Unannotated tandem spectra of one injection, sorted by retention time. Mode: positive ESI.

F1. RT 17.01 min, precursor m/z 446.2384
[359.8741,1000] | [99.0331,958] | [299.2820,589] | [411.3160,505] | [358.9920,411] | [334.7420,288] | [91.0480,271] | [102.0890,268]
[123.1080,266] | [285.2310,263]

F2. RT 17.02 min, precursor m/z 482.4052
[104.1360,1000] | [422.3871,409] | [184.0950,250] | [133.0390,215] | [89.0610,189] | [283.1950,158] | [86.1030,67] | [328.2640,61]
[176.9690,53] | [88.0960,49]

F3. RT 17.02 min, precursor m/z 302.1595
[99.0260,1000] | [102.1251,437] | [123.1350,185] | [61.9360,174] | [202.1021,159] | [213.0980,128] | [55.0360,109] | [95.0471,96]
[161.9910,82] | [56.9531,76]

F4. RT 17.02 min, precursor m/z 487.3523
[347.3130,1000] | [119.0870,442] | [74.0380,421] | [135.1490,153] | [146.9860,117] | [470.4890,114] | [342.3590,92] | [80.9920,69]
[61.9840,67] | [415.1750,67]

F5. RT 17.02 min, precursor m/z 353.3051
[95.1011,1000] | [69.0411,831] | [56.9430,824] | [83.0751,804] | [81.0391,789] | [97.0790,778] | [109.0711,771] | [123.0830,725]
[71.0820,547] | [297.1671,495]

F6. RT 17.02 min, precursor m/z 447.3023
[447.3061,1000] | [148.9621,714] | [360.9901,328] | [391.2141,148] | [299.2341,146] | [71.0220,137] | [335.1880,128] | [167.0330,124]
[57.0000,122] | [98.9570,99]

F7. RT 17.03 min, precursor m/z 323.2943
[123.0900,1000] | [80.9800,930] | [57.0190,888] | [305.1750,819] | [95.0390,798] | [109.0030,715] | [97.0850,664] | [71.0380,547]
[210.9241,515] | [267.2291,494]

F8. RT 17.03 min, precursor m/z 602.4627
[439.3260,1000] | [85.1190,508] | [455.3640,476] | [183.9870,427] | [213.1051,390] | [567.3740,338] | [227.1270,289] | [343.2990,281]
[88.9980,273] | [185.0590,265]

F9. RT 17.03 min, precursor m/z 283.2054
[142.0600,1000] | [88.0730,391] | [56.9950,191] | [54.9501,164] | [68.9741,155] | [83.0971,153] | [97.0751,135] | [71.0220,132]
[121.0770,123] | [95.0741,98]

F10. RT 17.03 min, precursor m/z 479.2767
[283.0991,1000] | [218.0681,583] | [284.1190,342] | [202.1220,83] | [123.0961,65] | [89.0281,54] | [102.0900,44] | [284.6870,39]
[133.0560,39] | [184.0540,37]

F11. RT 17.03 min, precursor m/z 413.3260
[56.9920,1000] | [74.9781,604] | [83.1170,462] | [265.1950,405] | [111.0500,397] | [121.0510,390] | [131.0171,325] | [301.0861,325]
[109.0810,325] | [69.0170,308]

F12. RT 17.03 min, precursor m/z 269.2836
[99.0461,1000] | [54.9730,524] | [57.0430,448] | [69.0021,426] | [83.0950,324] | [97.0991,282] | [81.1070,205] | [251.1171,192]
[213.1781,178] | [111.1171,151]

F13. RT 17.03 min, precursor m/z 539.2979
[301.0200,1000] | [300.0221,838] | [479.2610,765] | [184.0371,698] | [223.0610,648] | [299.0430,602] | [418.1350,570] | [485.3820,493]
[324.3160,461] | [391.3801,404]

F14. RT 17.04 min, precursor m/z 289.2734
[56.9340,1000] | [89.1220,815] | [44.9510,691] | [70.9491,560] | [85.0590,470] | [107.0321,461] | [271.1490,435] | [120.9790,420]
[99.0080,295] | [95.0700,284]

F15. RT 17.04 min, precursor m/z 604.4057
[441.3951,1000] | [185.0300,357] | [313.3600,121] | [546.3890,115] | [331.1451,85] | [487.2100,82] | [104.1051,77] | [111.0371,54]
[455.1471,52] | [85.0190,50]

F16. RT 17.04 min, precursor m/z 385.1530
[227.0551,1000] | [224.9550,627] | [223.0901,527] | [301.0770,456] | [241.0511,436] | [239.0350,394] | [157.0900,386] | [226.0140,348]
[148.9480,320] | [299.0360,302]

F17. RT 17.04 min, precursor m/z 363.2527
[363.2581,1000] | [149.0190,577] | [307.0941,358] | [56.9870,341] | [202.0251,340] | [250.8830,299] | [123.1121,298] | [143.0561,207]
[102.0820,194] | [81.0830,176]

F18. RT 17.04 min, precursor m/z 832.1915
[355.1040,1000] | [298.8940,589] | [184.0700,232] | [285.0650,192] | [299.2600,174] | [210.2270,167] | [224.9541,160] | [149.0311,153]
[344.9831,109] | [239.0740,108]

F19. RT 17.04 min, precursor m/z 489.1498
[105.0080,1000] | [433.2730,811] | [122.9710,728] | [411.1440,719] | [233.1991,712] | [359.2940,606] | [119.0411,374] | [471.3210,352]
[418.9750,333] | [303.0350,307]

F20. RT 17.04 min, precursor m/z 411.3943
[355.3120,1000] | [67.0401,555] | [95.0670,315] | [85.0551,239] | [109.1290,219] | [113.0970,219] | [80.9790,171] | [71.0030,156]
[123.0460,139] | [375.3480,136]

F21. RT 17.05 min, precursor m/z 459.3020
[403.2831,1000] | [459.3021,440] | [225.0891,252] | [298.9601,236] | [239.0520,192] | [347.1310,183] | [221.0710,157] | [167.0390,154]
[309.3630,154] | [149.0320,151]

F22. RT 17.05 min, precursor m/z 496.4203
[184.1171,1000] | [478.3530,146] | [133.0970,48] | [89.0780,48] | [283.1530,44] | [313.3311,39] | [258.0750,20] | [177.1451,15]
[60.0511,15] | [419.3300,12]

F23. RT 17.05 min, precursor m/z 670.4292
[184.0600,1000] | [636.4321,101] | [283.2030,53] | [341.1541,51] | [355.0930,31] | [222.1521,29] | [86.0830,24] | [555.5450,20]
[614.3460,17] | [565.4700,15]

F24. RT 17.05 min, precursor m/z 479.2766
[284.1110,1000] | [339.3051,971] | [104.1411,876] | [283.1021,666] | [219.1480,415] | [184.0480,397] | [86.0340,310] | [240.0570,303]
[285.1590,267] | [218.2370,266]

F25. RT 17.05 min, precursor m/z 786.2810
[308.2700,1000] | [184.0771,866] | [290.1990,313] | [95.0601,257] | [80.9730,125] | [168.0571,115] | [123.1350,87] | [97.1230,72]
[83.0201,64] | [264.3000,64]

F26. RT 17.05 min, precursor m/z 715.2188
[194.1711,1000] | [255.1740,156] | [184.0750,148] | [467.8070,147] | [509.9001,112] | [383.7240,110] | [425.7970,104] | [121.0320,87]
[284.2750,82] | [605.0530,73]

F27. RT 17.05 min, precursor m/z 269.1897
[99.0471,1000] | [54.9781,449] | [69.0191,220] | [56.9740,159] | [83.0090,137] | [97.1190,123] | [81.0010,97] | [71.0021,88]
[159.0290,76] | [213.0891,72]

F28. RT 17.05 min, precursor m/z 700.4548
[184.0410,1000] | [185.0421,183] | [225.0840,104] | [221.0990,70] | [239.1101,58] | [240.2650,50] | [86.0941,49] | [300.0150,44]
[86.9550,42] | [371.1100,38]

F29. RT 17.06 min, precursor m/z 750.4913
[184.0220,1000] | [185.1351,217] | [186.0360,126] | [85.9930,40] | [681.6450,29] | [524.4891,27] | [699.7380,27] | [569.3561,25]
[510.1470,22] | [660.3630,18]

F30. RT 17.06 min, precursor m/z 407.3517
[389.4110,1000] | [165.0180,547] | [127.0100,451] | [351.2290,364] | [95.1001,358] | [109.1171,167] | [81.0660,166] | [97.0881,155]
[57.0600,132] | [137.0350,131]

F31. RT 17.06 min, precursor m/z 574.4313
[74.0790,1000] | [411.3820,725] | [185.1000,317] | [315.1440,274] | [299.2301,260] | [427.3470,251] | [159.0420,118] | [381.1650,113]
[184.0030,97] | [556.4590,81]

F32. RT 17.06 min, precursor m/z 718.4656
[184.1130,1000] | [202.1180,104] | [123.1400,51] | [567.8100,41] | [104.0530,37] | [239.9970,36] | [148.9580,32] | [80.9481,30]
[95.0270,29] | [222.0010,25]

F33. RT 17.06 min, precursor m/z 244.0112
[54.9640,1000] | [83.0810,985] | [73.0001,286] | [159.9540,260] | [215.9450,187] | [56.9900,140] | [111.9880,91] | [226.2780,77]
[131.9720,70] | [85.0170,67]

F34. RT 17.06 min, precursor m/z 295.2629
[225.1021,1000] | [91.0581,228] | [73.0601,222] | [227.0141,161] | [56.9531,67] | [277.2150,36] | [95.0421,30] | [109.0750,23]
[81.0280,21] | [221.0390,21]

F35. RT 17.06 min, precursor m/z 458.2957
[308.3370,1000] | [127.1290,187] | [195.1001,186] | [423.3410,70] | [441.2810,67] | [203.1761,65] | [315.2061,61] | [316.2300,61]
[165.1030,53] | [194.1550,50]

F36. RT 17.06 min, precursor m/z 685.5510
[570.5861,1000] | [226.1840,482] | [227.1461,396] | [382.3430,138] | [565.4160,134] | [381.2820,114] | [343.2170,99] | [184.0120,92]
[359.0010,82] | [355.1070,71]

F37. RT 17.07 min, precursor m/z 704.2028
[226.1821,1000] | [184.0440,696] | [95.0810,313] | [109.1000,295] | [355.0910,292] | [223.0081,132] | [208.1160,114] | [299.0601,114]
[123.1050,110] | [165.2030,103]

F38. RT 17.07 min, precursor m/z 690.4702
[183.9960,1000] | [185.0330,194] | [86.0881,31]

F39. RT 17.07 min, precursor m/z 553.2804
[136.0710,1000] | [517.2740,340] | [426.7711,173] | [124.1571,154] | [240.0480,132] | [384.9850,119] | [218.2310,112] | [238.9990,105]
[241.0700,103] | [469.1310,95]

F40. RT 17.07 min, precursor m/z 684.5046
[226.1810,1000] | [381.3250,472] | [359.0010,261] | [564.3981,210] | [342.1230,193] | [355.0811,130] | [428.9480,103] | [184.0661,99]
[270.2410,78] | [119.1401,72]

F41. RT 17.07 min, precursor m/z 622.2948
[286.2361,1000] | [184.0251,476] | [61.9410,31] | [85.0430,21] | [286.7841,19] | [86.0780,14]

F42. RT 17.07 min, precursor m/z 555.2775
[135.9880,1000] | [138.0320,689] | [356.0570,246] | [519.3240,240] | [386.8630,227] | [223.0531,195] | [355.0020,148] | [100.0110,119]
[517.1160,118] | [123.1361,109]

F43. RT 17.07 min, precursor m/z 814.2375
[726.2080,1000] | [184.1670,233] | [754.1890,206] | [796.3170,201] | [336.2650,147] | [712.2701,122] | [183.8240,120] | [654.0550,117]
[768.1281,91] | [626.1080,84]

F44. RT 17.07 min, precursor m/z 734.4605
[184.0300,1000] | [256.2440,171] | [210.1671,169] | [212.1730,107] | [224.1431,43] | [140.1320,40] | [220.1190,38] | [238.2330,37]
[201.9590,29] | [154.1680,29]

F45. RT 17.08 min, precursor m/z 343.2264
[287.1331,1000] | [325.3040,981] | [163.0320,810] | [269.1480,600] | [56.9081,565] | [233.2651,523] | [135.0641,495] | [83.0860,494]
[97.0570,492] | [95.0881,486]

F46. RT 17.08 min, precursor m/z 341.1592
[99.0640,1000] | [91.0380,867] | [73.0440,770] | [177.1351,470] | [324.9840,426] | [285.2090,252] | [57.0570,217] | [284.1160,208]
[121.0471,201] | [95.0471,188]

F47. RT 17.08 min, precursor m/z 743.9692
[538.9330,1000] | [620.9780,864] | [511.8881,705] | [412.8150,490] | [525.9200,405] | [454.8490,387] | [427.7211,366] | [496.9510,347]
[469.8751,308] | [266.0540,304]

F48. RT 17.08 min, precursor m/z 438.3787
[133.0680,1000] | [89.0381,914] | [239.0850,833] | [266.2030,336] | [154.9210,313] | [382.2650,243] | [420.4351,238] | [71.0890,199]
[123.0411,172] | [142.0730,151]

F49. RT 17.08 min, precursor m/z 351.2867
[99.0441,1000] | [95.1310,145] | [81.1110,143] | [123.1041,119] | [109.1350,91] | [83.0070,83] | [54.9400,80] | [334.2931,77]
[335.2660,76] | [248.2160,68]

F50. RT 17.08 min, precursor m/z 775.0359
[253.1400,1000] | [252.2370,863] | [279.2170,318] | [278.2531,171] | [296.1870,113] | [297.2480,104] | [261.1720,75] | [541.9400,62]
[513.7841,62] | [509.6910,59]

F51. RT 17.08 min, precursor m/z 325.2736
[57.0260,1000] | [68.9601,964] | [83.1080,927] | [307.2101,839] | [96.9950,818] | [109.1100,809] | [95.0730,797] | [71.1001,635]
[81.0400,582] | [135.0830,466]

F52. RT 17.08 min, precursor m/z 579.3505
[411.1721,1000] | [89.0920,370] | [133.1220,256] | [449.2770,211] | [177.1360,152] | [433.3321,131] | [194.9610,122] | [526.3220,122]
[71.0310,106] | [84.9620,97]

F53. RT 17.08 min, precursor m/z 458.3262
[308.2770,1000] | [127.0981,309] | [195.1000,196] | [315.1690,113] | [109.1120,85] | [203.1280,82] | [316.2960,74] | [423.3420,69]
[89.0081,58] | [405.4141,56]

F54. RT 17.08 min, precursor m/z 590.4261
[590.4291,1000] | [133.0880,339] | [291.1931,247] | [427.3300,167] | [441.3730,158] | [88.1010,127] | [70.9520,106] | [247.1820,102]
[573.4301,95] | [572.4950,93]

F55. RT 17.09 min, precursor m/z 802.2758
[280.2220,1000] | [306.3221,824] | [324.3260,354] | [288.1660,263] | [168.1690,158] | [214.1781,144] | [281.2660,109] | [95.0451,95]
[196.1650,68] | [184.0800,66]

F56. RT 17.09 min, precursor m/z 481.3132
[104.1080,1000] | [422.3660,342] | [184.0040,262] | [341.3070,239] | [133.0910,181] | [89.0691,180] | [283.1421,177] | [464.3321,50]
[177.0020,50] | [71.0580,44]

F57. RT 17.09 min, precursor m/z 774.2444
[253.2701,1000] | [252.2471,725] | [279.1880,256] | [278.2090,178] | [297.1850,118] | [509.8680,81] | [119.1060,75] | [261.1460,74]
[250.1040,65] | [296.1560,54]

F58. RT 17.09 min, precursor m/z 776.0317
[198.2090,1000] | [510.9550,990] | [426.9130,693] | [137.1610,644] | [468.8890,635] | [253.3190,625] | [384.8320,610] | [578.9810,439]
[715.8790,424] | [94.9821,418]

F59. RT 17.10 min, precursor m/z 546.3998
[487.3191,1000] | [104.1271,534] | [184.0630,466] | [146.9070,355] | [341.2730,330] | [86.0820,157] | [528.4240,115] | [89.0800,90]
[133.0020,80] | [291.2451,47]

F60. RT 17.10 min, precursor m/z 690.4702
[184.0511,1000] | [185.0661,231] | [186.1120,118] | [196.1050,58] | [168.1010,31] | [592.9211,28] | [214.0001,26] | [301.1910,24]
[201.1511,24] | [632.5210,24]

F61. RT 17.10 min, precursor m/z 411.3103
[355.2661,1000] | [66.9691,512] | [85.0981,274] | [95.0561,258] | [56.9460,196] | [113.0520,173] | [109.1160,150] | [71.0380,150]
[81.0840,149] | [327.0800,122]

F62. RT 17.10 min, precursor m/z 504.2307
[376.3361,1000] | [159.0620,221] | [469.1801,214] | [381.2891,164] | [445.1990,161] | [144.9790,122] | [340.3430,112] | [298.9950,110]
[300.0981,97] | [339.2260,97]

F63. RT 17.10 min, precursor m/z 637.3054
[583.3740,1000] | [184.1530,663] | [286.3011,318] | [527.4380,279] | [579.4050,230] | [582.2830,212] | [526.9111,154] | [526.2250,153]
[365.3370,118] | [622.1980,115]

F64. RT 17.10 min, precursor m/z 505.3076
[393.1960,1000] | [449.2451,366] | [487.3921,226] | [377.3231,156] | [337.0041,123] | [469.3630,106] | [158.9770,87] | [121.1590,85]
[445.2790,80] | [400.6890,76]

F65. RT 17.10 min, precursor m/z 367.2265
[197.0831,1000] | [311.1880,417] | [57.0300,145] | [255.2160,137] | [349.2971,95] | [244.0070,65] | [69.0570,57] | [83.0420,56]
[293.1690,50] | [58.9420,49]

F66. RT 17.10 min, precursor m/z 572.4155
[425.3670,1000] | [397.2791,543] | [572.4160,481] | [327.1360,300] | [184.0260,279] | [95.0471,216] | [104.1260,133] | [286.2500,118]
[133.0700,71] | [122.9771,68]

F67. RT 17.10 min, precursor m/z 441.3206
[239.0291,1000] | [221.1350,702] | [387.2061,443] | [149.0500,299] | [298.9231,270] | [166.9700,215] | [181.0950,189] | [383.2531,156]
[355.0551,148] | [285.0201,121]

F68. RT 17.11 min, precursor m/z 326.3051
[61.9740,1000] | [326.3091,581] | [309.3191,131] | [267.2430,129] | [56.9180,124] | [308.2730,123] | [95.1240,117] | [58.9500,115]
[121.0930,103] | [71.0260,102]

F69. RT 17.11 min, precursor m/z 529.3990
[184.1100,1000] | [104.1360,725] | [510.4211,198] | [102.1210,175] | [86.0630,55] | [345.2780,51] | [88.0041,47] | [328.2680,24]
[85.0410,22] | [123.0650,21]

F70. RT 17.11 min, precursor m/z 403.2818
[226.0231,1000] | [296.0830,902] | [225.0150,859] | [240.0850,748] | [222.1120,671] | [239.0860,557] | [299.9960,445] | [221.0661,432]
[171.0990,324] | [99.0400,315]

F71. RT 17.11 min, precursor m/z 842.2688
[782.2490,1000] | [696.1590,950] | [726.1690,746] | [810.2860,344] | [612.0571,341] | [221.1810,319] | [796.2770,314] | [656.2040,305]
[781.8090,296] | [557.0580,275]

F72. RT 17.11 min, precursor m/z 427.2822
[203.0690,1000] | [139.1160,293] | [185.1380,275] | [71.0831,143] | [324.3260,134] | [121.1230,112] | [57.0191,97] | [81.0560,37]
[97.0981,30] | [149.0051,27]

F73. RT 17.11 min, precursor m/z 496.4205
[184.0421,1000] | [104.0760,693] | [185.0121,318] | [479.3550,191] | [89.0530,67] | [133.0790,49] | [314.3090,33] | [284.1390,29]
[283.1211,25] | [71.0150,19]

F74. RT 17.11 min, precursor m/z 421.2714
[421.2701,1000] | [169.0640,469] | [365.2660,199] | [154.9970,198] | [151.0250,155] | [171.0560,143] | [172.0660,135] | [403.3560,113]
[109.1040,105] | [71.0460,94]

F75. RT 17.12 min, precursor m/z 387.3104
[227.0010,1000] | [56.9271,875] | [75.0950,506] | [225.0080,494] | [241.0480,387] | [239.1450,385] | [95.1160,367] | [223.1070,323]
[301.0760,311] | [221.1640,308]

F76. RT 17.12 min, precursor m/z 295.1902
[224.9971,1000] | [91.0151,273] | [227.0530,166] | [73.0311,113] | [56.9401,40] | [95.0940,32] | [81.0830,29] | [221.1670,26]
[277.2120,24] | [239.1360,23]

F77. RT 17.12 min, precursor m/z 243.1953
[57.0181,1000] | [102.0640,612] | [81.0570,460] | [54.9020,350] | [123.0780,295] | [109.1330,270] | [159.0161,256] | [145.0290,250]
[202.0900,236] | [173.0491,228]

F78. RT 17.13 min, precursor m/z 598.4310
[340.3450,1000] | [123.1640,148] | [283.3151,106] | [366.3550,37] | [300.3191,30] | [102.0660,21] | [422.4390,17] | [159.0121,10]

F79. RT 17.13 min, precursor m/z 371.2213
[301.1750,1000] | [319.1650,184] | [129.0470,141] | [285.0341,127] | [111.1131,114] | [73.0431,82] | [91.0520,80] | [147.0730,64]
[101.0741,62] | [355.0570,48]

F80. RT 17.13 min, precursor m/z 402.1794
[226.0240,1000] | [225.0540,979] | [240.0211,673] | [222.1170,569] | [295.9980,518] | [239.0930,483] | [300.0370,479] | [296.3080,387]
[221.1420,365] | [98.9910,355]

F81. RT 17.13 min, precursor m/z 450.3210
[141.0291,1000] | [71.0351,259] | [148.9740,150] | [57.0311,104] | [123.0530,75] | [338.1900,50] | [432.4470,42] | [195.1791,35]
[285.1340,35] | [309.3411,26]

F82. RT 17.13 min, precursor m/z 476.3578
[381.2791,1000] | [239.0470,872] | [225.0260,762] | [299.0391,742] | [221.0520,696] | [369.1390,657] | [295.1341,626] | [149.0580,577]
[313.2910,501] | [167.0381,405]

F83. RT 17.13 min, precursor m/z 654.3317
[581.2540,1000] | [637.3460,757] | [525.1490,259] | [184.1200,111] | [583.5331,56] | [565.4160,49] | [581.9610,29] | [416.0981,23]
[638.1250,21] | [393.0350,19]

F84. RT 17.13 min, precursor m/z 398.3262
[289.3160,1000] | [81.0750,462] | [85.1031,362] | [121.1210,355] | [191.1700,343] | [123.0730,331] | [109.0740,325] | [271.2230,313]
[363.3040,311] | [308.1960,310]

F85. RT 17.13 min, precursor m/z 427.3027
[203.1181,1000] | [204.1761,615] | [139.1160,295] | [185.1201,281] | [71.0311,220] | [325.3130,204] | [186.1091,156] | [56.9750,154]
[140.1140,152] | [121.1051,117]

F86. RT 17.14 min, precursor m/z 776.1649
[510.9280,1000] | [198.1850,871] | [606.0580,742] | [468.8651,574] | [715.9320,558] | [384.8530,508] | [137.1820,494] | [514.7971,429]
[184.1120,425] | [578.9620,367]

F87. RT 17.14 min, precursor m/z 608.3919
[184.0421,1000] | [185.1220,282] | [239.1020,28] | [591.3550,27] | [463.2870,25] | [307.2621,21] | [549.1631,18] | [281.0351,17]
[222.9671,17] | [83.1011,17]

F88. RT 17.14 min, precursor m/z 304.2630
[111.0731,1000] | [69.0631,456] | [159.0430,232] | [113.0680,159] | [123.0870,150] | [117.1150,129] | [133.0550,116] | [199.1531,107]
[187.0530,98] | [258.0421,79]

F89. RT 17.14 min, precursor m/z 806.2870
[184.0451,1000] | [789.2790,799] | [183.1200,369] | [267.3150,362] | [182.1480,235] | [229.2520,220] | [185.1261,197] | [308.3730,186]
[491.0240,157] | [380.0280,149]

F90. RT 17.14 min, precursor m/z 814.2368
[727.1990,1000] | [184.0880,296] | [713.0740,168] | [726.1151,167] | [328.8890,116] | [797.4091,95] | [548.3220,84] | [239.0920,81]
[202.0110,80] | [726.6251,75]

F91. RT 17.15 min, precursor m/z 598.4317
[341.3450,1000] | [340.3800,570] | [123.1661,149] | [284.2740,85] | [283.2430,79] | [124.1500,61] | [102.0881,35] | [367.3521,32]
[366.3980,25] | [300.3110,24]

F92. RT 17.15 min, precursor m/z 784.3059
[310.2971,1000] | [184.0361,312] | [267.1920,219] | [95.0150,144] | [306.2600,136] | [81.0370,98] | [109.1390,74] | [82.9580,50]
[137.1680,44] | [292.1860,43]

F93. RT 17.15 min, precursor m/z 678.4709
[184.0291,1000] | [185.0811,206] | [86.0301,28] | [309.3260,10]

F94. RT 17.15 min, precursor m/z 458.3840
[127.1311,1000] | [128.1651,425] | [225.0331,176] | [299.0880,140] | [110.1170,134] | [239.0381,129] | [403.2501,122] | [381.3480,120]
[148.9841,117] | [166.9950,107]

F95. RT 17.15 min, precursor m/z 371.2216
[302.1000,1000] | [301.1720,282] | [320.1730,198] | [285.9800,172] | [129.0760,123] | [73.0130,120] | [111.0461,110] | [91.0520,100]
[356.0750,95] | [101.0070,76]

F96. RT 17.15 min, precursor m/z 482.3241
[342.3781,1000] | [341.3150,146] | [56.9421,43] | [123.1500,42] | [183.9791,37] | [447.3340,36] | [216.1580,34] | [423.2281,30]
[95.1031,30] | [286.2291,25]

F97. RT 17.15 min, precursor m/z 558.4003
[411.3240,1000] | [299.1740,316] | [67.0290,83] | [113.0891,73] | [425.3391,52] | [85.0740,45] | [95.0581,44] | [133.0730,35]
[499.1911,35] | [81.0181,28]

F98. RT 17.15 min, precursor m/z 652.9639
[553.0170,1000] | [468.8360,564] | [510.9240,471] | [525.9520,334] | [585.0850,242] | [426.6830,204] | [441.7361,186] | [427.1141,174]
[399.6910,173] | [483.8340,168]

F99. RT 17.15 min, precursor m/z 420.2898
[364.2730,1000] | [171.1400,519] | [308.2330,137] | [70.9810,79] | [148.8970,78] | [56.9601,67] | [149.9870,37] | [57.9310,17]
[72.0060,15] | [365.1021,14]

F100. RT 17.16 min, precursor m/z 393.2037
[195.0620,1000] | [338.1360,518] | [89.0400,506] | [85.0600,400] | [359.1451,369] | [133.0691,321] | [56.9840,301] | [70.9970,277]
[151.0200,219] | [83.0660,218]

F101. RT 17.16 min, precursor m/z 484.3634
[343.1431,1000] | [341.4160,582] | [342.3660,436] | [340.3250,435] | [202.1430,398] | [123.1110,392] | [102.1250,387] | [412.9670,385]
[375.1351,262] | [184.1270,242]

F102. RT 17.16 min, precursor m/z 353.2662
[297.1910,1000] | [99.0210,642] | [56.9730,421] | [335.2460,381] | [68.9940,378] | [95.0340,369] | [123.1080,305] | [241.1980,297]
[109.1300,290] | [97.1140,271]

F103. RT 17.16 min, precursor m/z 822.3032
[184.0750,1000] | [81.1070,455] | [309.3160,373] | [489.8580,354] | [308.2461,306] | [270.1250,288] | [290.1421,252] | [95.1110,226]
[123.1630,210] | [428.0990,209]

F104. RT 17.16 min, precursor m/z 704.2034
[184.1461,1000] | [227.1690,834] | [226.1680,625] | [109.0460,390] | [208.1491,313] | [95.0130,291] | [209.1260,213] | [110.0920,189]
[183.2110,186] | [185.0600,163]

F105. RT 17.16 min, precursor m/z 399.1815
[198.9790,1000] | [56.9810,895] | [85.0790,549] | [71.0430,547] | [110.9951,519] | [129.0450,462] | [83.0971,435] | [123.0690,398]
[339.2980,366] | [213.0710,361]

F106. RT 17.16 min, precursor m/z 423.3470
[367.2990,1000] | [142.0090,551] | [95.0180,460] | [56.9290,417] | [97.0430,373] | [387.2860,346] | [311.2110,330] | [405.2511,312]
[85.0540,307] | [363.2640,294]

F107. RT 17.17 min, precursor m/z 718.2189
[240.1320,1000] | [95.0630,205] | [109.0861,187] | [179.1691,150] | [123.1271,129] | [97.1100,118] | [183.9821,69] | [197.1581,68]
[222.0950,33] | [66.9650,32]

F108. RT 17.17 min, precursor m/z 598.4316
[342.3600,1000] | [341.3411,854] | [340.3820,642] | [100.0640,216] | [124.0740,127] | [284.3240,126] | [285.2290,112] | [133.0941,110]
[283.2361,106] | [102.1320,101]

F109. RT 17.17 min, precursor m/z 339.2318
[283.1500,1000] | [57.0080,141] | [69.0590,128] | [83.0090,111] | [97.0700,102] | [95.0881,101] | [121.0960,92] | [81.0880,84]
[175.0791,69] | [111.1251,62]

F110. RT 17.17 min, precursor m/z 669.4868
[184.0210,1000] | [185.0981,172] | [283.2860,148] | [487.3420,46] | [611.2870,32] | [611.6210,17] | [104.1270,15] | [133.0650,12]
[89.0631,12] | [125.0151,10]

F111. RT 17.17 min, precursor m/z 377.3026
[321.1761,1000] | [335.2761,248] | [265.1430,129] | [56.9910,103] | [89.0950,78] | [109.1021,64] | [133.0020,62] | [123.0561,54]
[69.0441,52] | [85.0480,48]

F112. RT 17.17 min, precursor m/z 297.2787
[227.0430,1000] | [224.9980,369] | [57.0350,265] | [91.1251,248] | [133.1521,240] | [73.0530,223] | [69.0301,201] | [83.0900,184]
[81.0720,174] | [241.0700,172]

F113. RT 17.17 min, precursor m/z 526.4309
[184.1860,1000] | [526.4310,848] | [185.0740,464] | [508.4640,325] | [186.0620,309] | [343.3900,41] | [449.3550,23] | [258.1300,18]
[342.4160,17] | [259.0800,15]

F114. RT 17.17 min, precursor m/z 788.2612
[184.0341,1000] | [280.3470,653] | [182.1920,557] | [228.1331,237] | [306.1750,204] | [81.0180,146] | [94.9930,145] | [292.1060,145]
[97.0461,116] | [126.0400,115]

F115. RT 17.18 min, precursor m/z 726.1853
[184.1521,1000] | [543.3760,797] | [202.0571,146] | [123.1620,138] | [104.0480,127] | [534.9081,112] | [487.4490,110] | [285.2030,107]
[102.1330,105] | [575.5370,91]

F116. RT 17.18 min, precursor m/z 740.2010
[184.0530,1000] | [309.3640,880] | [262.0941,476] | [102.0580,339] | [557.3560,287] | [86.0760,286] | [546.3851,277] | [202.2410,224]
[681.3820,210] | [721.9780,179]

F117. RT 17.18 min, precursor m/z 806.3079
[182.1171,1000] | [184.1221,979] | [228.0791,678] | [210.2100,355] | [104.1310,330] | [126.1480,268] | [83.0610,149] | [165.1770,142]
[95.0921,104] | [490.1080,95]

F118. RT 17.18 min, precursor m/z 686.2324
[230.2720,1000] | [503.3720,579] | [571.5820,436] | [627.4360,435] | [358.9771,284] | [355.1350,262] | [487.2650,255] | [184.0311,254]
[360.9010,253] | [431.0500,204]

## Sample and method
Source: Homo sapiens
Mass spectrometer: Orbitrap Eclipse
Study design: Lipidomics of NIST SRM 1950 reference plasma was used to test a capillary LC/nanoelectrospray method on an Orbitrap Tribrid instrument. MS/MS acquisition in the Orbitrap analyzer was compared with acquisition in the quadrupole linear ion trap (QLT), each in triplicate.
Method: MS/MS in quadrupole linear ion trap
Material: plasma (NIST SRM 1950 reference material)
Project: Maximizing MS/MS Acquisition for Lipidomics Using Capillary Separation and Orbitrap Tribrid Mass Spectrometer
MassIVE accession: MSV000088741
